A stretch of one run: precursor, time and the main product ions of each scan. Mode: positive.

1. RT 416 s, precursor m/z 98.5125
**tall (over 50%)** 56.9655
**short (up to 10%)** 57.0454 70.0657

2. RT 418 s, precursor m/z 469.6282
**tall (over 50%)** 91.0546 121.0649
**medium (10 to 50%)** 393.0996
**short (up to 10%)** 56.9654 384.0920 416.1126

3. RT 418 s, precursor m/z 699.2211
**tall (over 50%)** 309.0749
**medium (10 to 50%)** 70.9918 91.0548 215.0339 263.0698 291.0634
**short (up to 10%)** 187.0395 216.0432 283.8970 660.7688

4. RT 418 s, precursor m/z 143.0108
**tall (over 50%)** 121.9662 122.0193
**medium (10 to 50%)** 62.9297 97.0076
**short (up to 10%)** 78.9975 84.9601 103.9558

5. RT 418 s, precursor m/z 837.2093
**tall (over 50%)** 837.2069
**medium (10 to 50%)** 719.1652
**short (up to 10%)** 169.2042 384.0225 688.5760 744.3085

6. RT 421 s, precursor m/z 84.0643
**tall (over 50%)** 56.0502

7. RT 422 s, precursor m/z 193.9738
**tall (over 50%)** 135.0440
**medium (10 to 50%)** 58.0658 107.0493

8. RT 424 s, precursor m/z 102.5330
**tall (over 50%)** 56.9655
**medium (10 to 50%)** 79.0184 88.0237

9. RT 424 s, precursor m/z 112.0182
**tall (over 50%)** 89.0023
**medium (10 to 50%)** 56.9654 77.0132 98.0076
**short (up to 10%)** 61.0404 68.0082 71.9058 86.0187 88.0048 112.0181

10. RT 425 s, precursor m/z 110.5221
**tall (over 50%)** 87.0044
**medium (10 to 50%)** 77.9993 88.0046 96.0096 97.0099
**short (up to 10%)** 56.9655 69.0454 72.9376 88.0235 99.0140

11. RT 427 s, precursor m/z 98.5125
**tall (over 50%)** 56.9655
**short (up to 10%)** 57.0453 70.8990

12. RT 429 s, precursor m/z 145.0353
**tall (over 50%)** 121.9663 122.0193
**medium (10 to 50%)** 62.9297 97.0079 145.0352
**short (up to 10%)** 103.9559

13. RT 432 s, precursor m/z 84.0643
**tall (over 50%)** 56.0502

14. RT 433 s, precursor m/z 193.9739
**tall (over 50%)** 135.0440
**medium (10 to 50%)** 58.0658 107.0494

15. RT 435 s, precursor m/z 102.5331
**tall (over 50%)** 56.9655
**medium (10 to 50%)** 79.0183 88.0235
**short (up to 10%)** 70.0130

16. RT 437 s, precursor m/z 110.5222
**tall (over 50%)** 87.0044
**medium (10 to 50%)** 77.9992 88.0046 96.0096 97.0098
**short (up to 10%)** 56.9655 69.0453 72.9378 88.0235 99.0137

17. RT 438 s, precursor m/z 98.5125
**tall (over 50%)** 56.9655
**medium (10 to 50%)** 57.0455
**short (up to 10%)** 56.0502 70.0658

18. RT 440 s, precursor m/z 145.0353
**tall (over 50%)** 121.9662 122.0193
**medium (10 to 50%)** 62.9297 103.9558 145.0351

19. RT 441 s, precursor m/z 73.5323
**tall (over 50%)** 56.0502 70.5532
**medium (10 to 50%)** 57.0341

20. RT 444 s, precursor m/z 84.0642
**tall (over 50%)** 56.0501
**short (up to 10%)** 50.9410

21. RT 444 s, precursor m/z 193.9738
**tall (over 50%)** 135.0440
**medium (10 to 50%)** 58.0658 107.0494

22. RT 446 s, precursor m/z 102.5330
**tall (over 50%)** 56.9655
**medium (10 to 50%)** 79.0184 88.0233
**short (up to 10%)** 70.0131

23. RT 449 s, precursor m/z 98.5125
**tall (over 50%)** 56.9655
**medium (10 to 50%)** 57.0454
**short (up to 10%)** 70.0658

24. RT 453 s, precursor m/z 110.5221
**tall (over 50%)** 87.0045
**medium (10 to 50%)** 77.9993 88.0047 96.0098 97.0099
**short (up to 10%)** 56.9655 69.0453 72.9377 88.0233 99.0135

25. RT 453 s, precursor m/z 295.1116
**tall (over 50%)** 252.0932 280.0863
**medium (10 to 50%)** 149.0962
**short (up to 10%)** 84.9601 90.9770 158.9635 161.0637 266.1075 267.1168 279.0787

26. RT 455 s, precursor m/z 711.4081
**tall (over 50%)** 443.2397 678.4091 711.4054
**medium (10 to 50%)** 301.1773 369.2006 417.2248
**short (up to 10%)** 219.1749 403.1739 635.3488 663.3838

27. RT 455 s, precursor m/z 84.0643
**tall (over 50%)** 56.0501

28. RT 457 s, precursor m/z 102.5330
**tall (over 50%)** 56.9655
**medium (10 to 50%)** 79.0184 88.0234
**short (up to 10%)** 70.0132

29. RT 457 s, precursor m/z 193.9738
**tall (over 50%)** 135.0440
**medium (10 to 50%)** 58.0658 107.0495

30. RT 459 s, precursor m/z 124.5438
**tall (over 50%)** 83.0608
**medium (10 to 50%)** 84.0451 84.0561 107.0606

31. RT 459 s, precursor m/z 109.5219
**tall (over 50%)** 87.0045
**medium (10 to 50%)** 77.9992 96.0097
**short (up to 10%)** 69.0453 72.9377

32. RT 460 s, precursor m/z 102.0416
**tall (over 50%)** 56.9655
**medium (10 to 50%)** 79.0184 88.0235
**short (up to 10%)** 70.0131

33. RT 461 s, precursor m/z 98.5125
**tall (over 50%)** 56.9655
**medium (10 to 50%)** 57.0454
**short (up to 10%)** 71.0140 81.0448

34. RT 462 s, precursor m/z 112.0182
**tall (over 50%)** 89.0023 98.0076
**medium (10 to 50%)** 112.0181
**short (up to 10%)** 56.9654 77.0133 84.0811 88.0045 107.0127

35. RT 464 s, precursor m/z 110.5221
**tall (over 50%)** 87.0045
**medium (10 to 50%)** 77.9992 88.0046 96.0098 97.0099
**short (up to 10%)** 56.9655 69.0453 72.9377 90.9481 99.0136

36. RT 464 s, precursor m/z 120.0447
**tall (over 50%)** 102.0916
**short (up to 10%)** 120.0451

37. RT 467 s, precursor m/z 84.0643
**tall (over 50%)** 56.0502

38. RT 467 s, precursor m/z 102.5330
**tall (over 50%)** 56.9655
**medium (10 to 50%)** 79.0183 88.0235
**short (up to 10%)** 70.0132

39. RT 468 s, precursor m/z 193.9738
**tall (over 50%)** 135.0440
**medium (10 to 50%)** 58.0658 107.0492

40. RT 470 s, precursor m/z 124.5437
**tall (over 50%)** 83.0608
**medium (10 to 50%)** 84.0449 84.0559 107.0605

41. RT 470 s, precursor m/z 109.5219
**tall (over 50%)** 87.0044
**medium (10 to 50%)** 77.9991 96.0096
**short (up to 10%)** 69.0453 72.9377 86.0068 98.0136

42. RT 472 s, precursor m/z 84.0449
**tall (over 50%)** 84.0448
**medium (10 to 50%)** 56.0501

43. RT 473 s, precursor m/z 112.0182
**tall (over 50%)** 89.0023 98.0076
**medium (10 to 50%)** 71.0612 112.0176
**short (up to 10%)** 79.9972

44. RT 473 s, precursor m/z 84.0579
**tall (over 50%)** 84.0559
**medium (10 to 50%)** 56.0501

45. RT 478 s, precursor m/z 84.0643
**tall (over 50%)** 56.0502

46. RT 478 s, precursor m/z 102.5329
**tall (over 50%)** 56.9655
**medium (10 to 50%)** 70.0132 79.0184 88.0236

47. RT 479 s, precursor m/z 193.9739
**tall (over 50%)** 135.0440
**medium (10 to 50%)** 58.0658 107.0493

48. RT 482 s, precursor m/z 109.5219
**tall (over 50%)** 87.0044
**medium (10 to 50%)** 77.9992 96.0096 98.0138
**short (up to 10%)** 69.0452 72.9375

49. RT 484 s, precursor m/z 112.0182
**tall (over 50%)** 89.0024 98.0076
**medium (10 to 50%)** 88.0046 112.0181

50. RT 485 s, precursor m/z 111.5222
**tall (over 50%)** 88.0046 97.0099
**medium (10 to 50%)** 89.0023 98.0076
**short (up to 10%)** 56.9654

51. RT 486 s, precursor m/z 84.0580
**tall (over 50%)** 84.0559
**medium (10 to 50%)** 56.0501

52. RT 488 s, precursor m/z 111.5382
**tall (over 50%)** 88.0046 89.0024
**medium (10 to 50%)** 97.0099 98.0074
**short (up to 10%)** 56.9656 70.0656 100.0139

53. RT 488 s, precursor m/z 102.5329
**tall (over 50%)** 56.9655
**medium (10 to 50%)** 79.0184 88.0236
**short (up to 10%)** 70.0131

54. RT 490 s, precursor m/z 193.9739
**tall (over 50%)** 135.0440
**medium (10 to 50%)** 58.0658 107.0494

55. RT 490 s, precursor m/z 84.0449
**tall (over 50%)** 84.0448
**medium (10 to 50%)** 56.0502

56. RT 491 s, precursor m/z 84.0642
**tall (over 50%)** 56.0502
**short (up to 10%)** 53.9276 62.9238 70.9503 76.0378

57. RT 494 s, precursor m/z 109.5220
**tall (over 50%)** 87.0044
**medium (10 to 50%)** 69.0453 77.9991 96.0097
**short (up to 10%)** 67.0549 72.9377 98.0140

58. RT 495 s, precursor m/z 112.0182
**tall (over 50%)** 89.0023 98.0075
**medium (10 to 50%)** 112.0180
**short (up to 10%)** 79.9970 88.0047 107.0127

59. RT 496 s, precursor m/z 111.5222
**tall (over 50%)** 88.0046 97.0098
**medium (10 to 50%)** 89.0023 98.0074
**short (up to 10%)** 70.0438

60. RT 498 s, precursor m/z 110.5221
**tall (over 50%)** 87.0044 88.0046 97.0098
**medium (10 to 50%)** 69.0453
**short (up to 10%)** 70.0855 72.9376 77.9991 78.9994 96.0097 99.0136

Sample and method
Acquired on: Q Exactive Plus
Study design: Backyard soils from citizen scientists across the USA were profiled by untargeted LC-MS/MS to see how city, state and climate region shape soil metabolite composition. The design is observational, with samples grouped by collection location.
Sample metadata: state: FL; material: backyard soil; method: C18 reverse phase, positive mode, Q Exactive Plus; extract: methanol/dichloromethane/ethyl acetate/acetonitrile 1:1:1:1; setting: city: Saint Petersburg
Project: Universtiy of Oklahoma USA soils 2019
